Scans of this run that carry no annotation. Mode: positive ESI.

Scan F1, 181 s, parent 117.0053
**30-100%** 116.006
**5-30%** 116.104, 117.003, 117.114, 117.146

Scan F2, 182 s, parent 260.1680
**30-100%** 260.167
**5-30%** 87.028, 157.174, 162.975, 173.097, 177.163, 214.160, 215.149, 238.036, 243.135

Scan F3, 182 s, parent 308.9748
**30-100%** 152.945, 230.962, 248.971
**5-30%** 136.972, 170.954, 172.995, 188.969, 249.975, 271.146, 274.095

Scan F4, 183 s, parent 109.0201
**30-100%** 87.005, 90.951, 95.009, 96.007
**5-30%** 76.999, 97.016, 99.003, 100.015

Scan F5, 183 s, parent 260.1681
**30-100%** 156.176, 243.148, 260.167
**5-30%** 87.025, 180.983, 181.966, 200.977, 214.147, 215.969, 235.992

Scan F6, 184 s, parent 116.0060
**30-100%** 116.004
**5-30%** 98.991, 104.015, 106.999

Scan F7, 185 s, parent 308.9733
**30-100%** 152.947, 154.987, 170.954, 172.996, 188.963, 248.971
**5-30%** 167.022, 230.973, 250.966, 292.099

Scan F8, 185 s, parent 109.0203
**30-100%** 86.008, 87.005, 91.927, 95.010, 96.011, 109.020
**5-30%** 86.061, 99.014, 104.012, 107.022

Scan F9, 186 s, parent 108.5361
**30-100%** 77.001, 95.011, 106.023
**5-30%** 86.998, 100.012, 104.017, 105.850

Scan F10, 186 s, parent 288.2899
**30-100%** 288.291
**5-30%** 106.085, 120.961, 134.971, 164.939, 174.966, 187.071, 194.916, 241.163, 279.184

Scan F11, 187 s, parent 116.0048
**30-100%** 116.006
**5-30%** 78.998, 88.058, 101.942

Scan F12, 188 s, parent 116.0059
**30-100%** 116.006
**5-30%** 79.019, 107.000

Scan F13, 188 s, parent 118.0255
**30-100%** 78.014, 98.972, 99.949, 107.001, 109.013, 116.006
**5-30%** 109.915

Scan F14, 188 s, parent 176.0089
**30-100%** 146.007
**5-30%** 97.995, 116.004, 121.061, 125.009, 137.159, 146.997, 147.033
**0-5%** 106.961, 117.003

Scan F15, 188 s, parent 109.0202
**30-100%** 95.010, 96.009, 105.015
**5-30%** 79.023, 86.005, 87.008, 97.997, 99.947

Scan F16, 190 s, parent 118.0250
**30-100%** 86.005, 107.020, 116.008, 118.029

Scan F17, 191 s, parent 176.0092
**30-100%** 146.006
**5-30%** 116.005, 125.010, 137.013, 137.997, 146.874, 155.010, 158.077, 176.009
**0-5%** 101.089

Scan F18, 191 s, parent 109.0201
**30-100%** 76.999, 86.005, 87.005, 92.953, 95.011, 95.031, 96.010

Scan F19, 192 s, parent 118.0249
**30-100%** 86.005, 116.006, 118.026
**5-30%** 101.063, 103.958

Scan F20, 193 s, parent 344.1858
**30-100%** 188.070, 294.145, 312.155, 344.189
**5-30%** 146.062, 180.103, 266.154, 284.158, 313.162, 315.158

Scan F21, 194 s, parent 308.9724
**30-100%** 152.944, 170.953, 188.960, 190.960, 230.958, 248.971, 274.097
**5-30%** 154.983, 266.992, 292.106

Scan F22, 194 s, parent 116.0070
**30-100%** 116.005
**5-30%** 79.021, 84.046, 91.963, 105.932

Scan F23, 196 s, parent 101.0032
**30-100%** 79.018, 88.024, 97.028, 101.003
**5-30%** 86.019, 88.105, 96.006, 98.009, 99.050

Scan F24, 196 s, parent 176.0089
**30-100%** 146.006
**5-30%** 95.002, 97.995, 116.004, 117.004, 125.011, 147.005, 148.013
**0-5%** 107.004, 176.007

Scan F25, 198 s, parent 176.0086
**30-100%** 146.008
**5-30%** 116.006, 117.008, 125.011, 137.001, 147.002
**0-5%** 95.011, 119.056, 121.097, 141.004

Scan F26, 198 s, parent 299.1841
**30-100%** 299.183
**5-30%** 84.045, 180.983, 195.100, 205.196, 223.939, 227.991, 254.202, 260.066, 297.155

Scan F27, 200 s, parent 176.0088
**30-100%** 146.007
**5-30%** 116.008, 147.011, 154.996
**0-5%** 117.005, 117.999, 122.018, 125.010, 138.001, 145.974

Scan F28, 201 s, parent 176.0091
**30-100%** 116.007, 146.008
**5-30%** 106.999, 125.010, 126.013, 133.098, 138.008, 138.137, 147.005, 159.014

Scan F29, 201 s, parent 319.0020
**30-100%** 162.976, 180.984, 198.997, 240.990
**5-30%** 132.057, 183.119, 219.048, 233.929, 257.016, 259.000

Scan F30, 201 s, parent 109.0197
**30-100%** 86.002, 87.005, 95.007, 98.013, 109.020
**5-30%** 78.000, 104.014, 105.018

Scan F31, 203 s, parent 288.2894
**30-100%** 286.275, 288.291
**5-30%** 258.073, 268.264, 269.268, 270.274
**0-5%** 137.029, 186.927, 226.260, 268.225

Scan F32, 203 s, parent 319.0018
**30-100%** 162.972, 180.984, 198.995, 240.987
**5-30%** 197.115, 241.991, 242.988, 257.163, 258.997, 316.196

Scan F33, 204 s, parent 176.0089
**30-100%** 116.006, 146.006
**5-30%** 107.077, 125.010, 126.007, 135.037, 137.003, 147.006, 155.013, 163.056

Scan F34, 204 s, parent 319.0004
**30-100%** 162.971, 180.983, 198.995, 240.987
**5-30%** 84.962, 85.051, 151.091, 258.998, 286.154, 303.193

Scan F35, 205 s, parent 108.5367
**30-100%** 79.022, 86.004, 87.006, 91.999, 94.992, 99.951
**5-30%** 85.869, 106.958

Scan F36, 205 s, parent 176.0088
**30-100%** 125.010, 146.007
**5-30%** 107.001, 116.006, 126.005, 137.005, 145.913, 146.131, 147.001, 156.044

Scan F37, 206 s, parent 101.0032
**30-100%** 88.024, 101.003
**5-30%** 79.019, 84.082, 86.006, 89.026, 90.950, 95.011, 97.030

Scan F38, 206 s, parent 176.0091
**30-100%** 146.007
**5-30%** 108.001, 116.009, 119.049, 125.010, 147.005, 148.006, 152.964, 155.011
**0-5%** 100.070

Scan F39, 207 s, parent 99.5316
**30-100%** 86.005, 87.002, 95.010, 95.995, 97.033
**5-30%** 96.011, 97.007

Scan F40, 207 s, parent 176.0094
**30-100%** 146.008
**5-30%** 74.931, 107.001, 116.002, 118.002, 125.010, 126.011, 137.013, 147.002
**0-5%** 132.960

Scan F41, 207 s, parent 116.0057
**30-100%** 116.006
**5-30%** 79.023, 90.944
**0-5%** 97.066

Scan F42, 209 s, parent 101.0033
**30-100%** 88.023, 97.029, 101.004
**5-30%** 79.017, 86.003, 89.010, 95.005, 96.911, 96.990, 97.056

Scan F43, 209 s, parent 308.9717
**30-100%** 170.955, 172.953, 188.968, 232.957, 248.967
**5-30%** 121.027, 136.975, 190.959, 197.043, 285.074

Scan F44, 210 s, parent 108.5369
**30-100%** 76.999, 87.004, 95.009, 95.999, 98.016, 107.020

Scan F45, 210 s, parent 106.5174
**30-100%** 88.938, 97.515, 97.984, 106.517

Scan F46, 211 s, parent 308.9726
**30-100%** 170.958, 248.971
**5-30%** 152.944, 154.944, 154.984, 172.954, 190.965, 230.960, 250.967, 274.095

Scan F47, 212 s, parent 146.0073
**30-100%** 146.009
**5-30%** 79.022, 107.002, 116.006, 120.034, 123.020, 123.991, 125.011, 132.997, 137.005

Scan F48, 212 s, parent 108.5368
**30-100%** 86.003, 87.003, 98.014, 101.015, 107.019

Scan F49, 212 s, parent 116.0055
**30-100%** 116.007
**5-30%** 101.042, 104.014, 106.999

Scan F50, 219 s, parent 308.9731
**30-100%** 188.964, 248.969, 250.966, 285.070
**5-30%** 136.974, 170.955, 206.140, 232.954, 266.977, 303.088

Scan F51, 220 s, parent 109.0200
**30-100%** 87.004, 95.011, 96.012, 98.014, 104.011, 105.015, 107.017
**5-30%** 77.999, 94.997

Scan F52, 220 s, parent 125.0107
**30-100%** 84.959, 114.021, 115.960

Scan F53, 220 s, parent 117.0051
**30-100%** 96.000, 100.069, 117.007

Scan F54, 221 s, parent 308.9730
**30-100%** 136.975, 152.945, 154.989, 170.955, 230.957, 248.973, 274.090, 285.073
**5-30%** 173.009, 307.236

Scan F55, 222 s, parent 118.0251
**30-100%** 78.011, 86.004, 116.003, 118.026

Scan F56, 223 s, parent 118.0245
**30-100%** 116.006
**5-30%** 106.996, 115.025, 115.055

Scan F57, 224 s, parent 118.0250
**30-100%** 116.005
**5-30%** 95.008, 102.982, 104.017, 107.013

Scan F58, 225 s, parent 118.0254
**30-100%** 116.005
**5-30%** 106.999, 109.024, 118.024

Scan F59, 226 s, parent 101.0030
**30-100%** 88.022, 95.010, 97.029, 101.004
**5-30%** 76.999, 79.019, 82.059, 84.082, 86.005, 98.895

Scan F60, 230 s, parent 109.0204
**30-100%** 77.998, 87.005, 95.010, 96.010, 107.019, 109.019
**5-30%** 86.005, 98.868, 99.949, 105.012

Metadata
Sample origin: Mus musculus
Mass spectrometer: Bruker impact HD (Q-TOF)
Time: embryonic day 15.5
Study: Maternal and fetal metabolites during MIA (mosue) E15.5
Repository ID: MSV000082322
